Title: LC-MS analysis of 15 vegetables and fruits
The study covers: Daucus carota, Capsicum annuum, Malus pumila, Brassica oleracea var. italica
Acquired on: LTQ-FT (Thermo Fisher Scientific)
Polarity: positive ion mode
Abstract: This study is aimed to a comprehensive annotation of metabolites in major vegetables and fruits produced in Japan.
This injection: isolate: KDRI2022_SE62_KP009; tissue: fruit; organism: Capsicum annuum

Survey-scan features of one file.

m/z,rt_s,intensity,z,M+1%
969.397,2912,2.3e6,1,54
743.421,2916,6.9e5,1,35
1264.619,2916,5.0e5,1,64
635.237,2916,2.6e5,-,-
905.473,2916,2.4e5,-,-
597.363,2916,2.1e5,1,38
797.292,2920,1.4e6,1,35
779.282,2920,1.3e6,1,33
850.353,2920,1.0e6,1,41
1229.581,2920,8.2e5,1,59
633.224,2920,8.0e5,1,27
1247.592,2920,7.7e5,1,62
617.229,2920,6.3e5,1,27
471.171,2920,5.1e5,1,20
1067.529,2920,3.8e5,1,47
651.231,2920,3.7e5,1,30
941.334,2920,1.9e5,1,47
487.166,2920,1.7e5,-,-
625.323,2922,3.9e5,1,35
607.311,2922,3.4e5,-,-
1210.623,2927,7.8e5,1,67
681.166,2934,4.9e5,1,33
921.470,2934,2.9e5,1,54
741.406,2934,2.7e5,1,45
870.450,2934,2.4e5,1,45
759.417,2937,9.9e5,1,43
939.481,2937,4.4e5,1,49
613.358,2937,3.4e5,-,-
956.506,2937,2.5e5,1,56
840.423,2940,1.5e6,1,43
481.279,2940,5.6e5,1,30
805.387,2940,5.4e5,1,40
787.368,2940,4.6e5,1,38
769.365,2940,4.5e5,1,37
989.522,2940,1.8e5,2,110
873.209,2945,7.0e5,1,44
905.474,2949,4.0e5,1,46
1247.594,2949,2.9e5,1,62
1045.345,2952,1.9e5,1,38
932.486,2960,8.9e5,1,48
340.158,2960,3.1e5,1,20
1101.533,2962,2.1e6,1,55
1083.523,2962,1.3e6,1,59
759.416,2962,9.3e5,1,45
471.171,2962,6.7e5,1,19
921.469,2962,6.5e5,1,45
1118.560,2962,5.2e5,1,59
633.223,2962,4.4e5,1,29
597.363,2962,3.8e5,1,33
795.276,2962,2.3e5,-,-
271.242,2962,1.9e5,1,18
417.300,2962,1.7e5,1,31
786.427,2967,2.8e5,1,39
591.177,2969,7.3e5,1,22
737.235,2969,5.3e5,1,32
494.260,2969,4.7e5,1,23
719.224,2969,3.4e5,1,32
1350.619,2969,2.5e5,1,61
1334.597,2969,2.3e5,-,-
557.171,2969,2.0e5,1,19
953.462,2969,1.8e5,-,-
874.398,2975,3.6e5,-,-
926.424,2986,2.7e6,1,47
855.365,2986,2.4e6,1,45
873.374,2986,2.3e6,1,46
693.312,2986,1.4e6,1,40
711.322,2986,1.3e6,1,40
891.386,2986,1.2e6,1,48
445.258,2986,8.3e5,1,30
909.400,2986,4.0e5,1,44
675.301,2986,2.4e5,1,45
669.188,2986,1.8e5,1,25
411.113,2988,8.5e5,1,15
481.280,2988,4.9e5,1,30
729.333,2988,3.4e5,1,38
607.312,2988,3.0e5,1,34
625.322,2988,2.8e5,1,36
395.136,2988,2.3e5,1,15
301.216,2988,1.9e5,1,21
969.397,2991,2.4e5,1,42
759.417,2995,2.7e6,1,42
613.359,2995,9.3e5,-,-
741.406,2995,7.2e5,1,42
1042.507,2995,3.9e5,1,50
595.348,2995,3.4e5,1,34
905.475,2995,2.6e5,1,46
908.495,2995,2.2e5,2,106
883.292,2998,1.0e6,-,-
865.282,2998,9.7e5,1,36
1333.595,2998,5.9e5,1,69
743.421,2998,5.9e5,1,38
1315.586,2998,3.0e5,1,60
721.238,2998,2.6e5,1,32
1350.621,2998,2.5e5,1,67
608.203,2998,2.4e5,1,24
703.227,2998,2.1e5,1,31
683.202,2998,2.0e5,-,-
847.271,3000,4.4e5,-,-
986.494,3000,1.9e5,2,92
702.217,3000,1.7e5,-,-
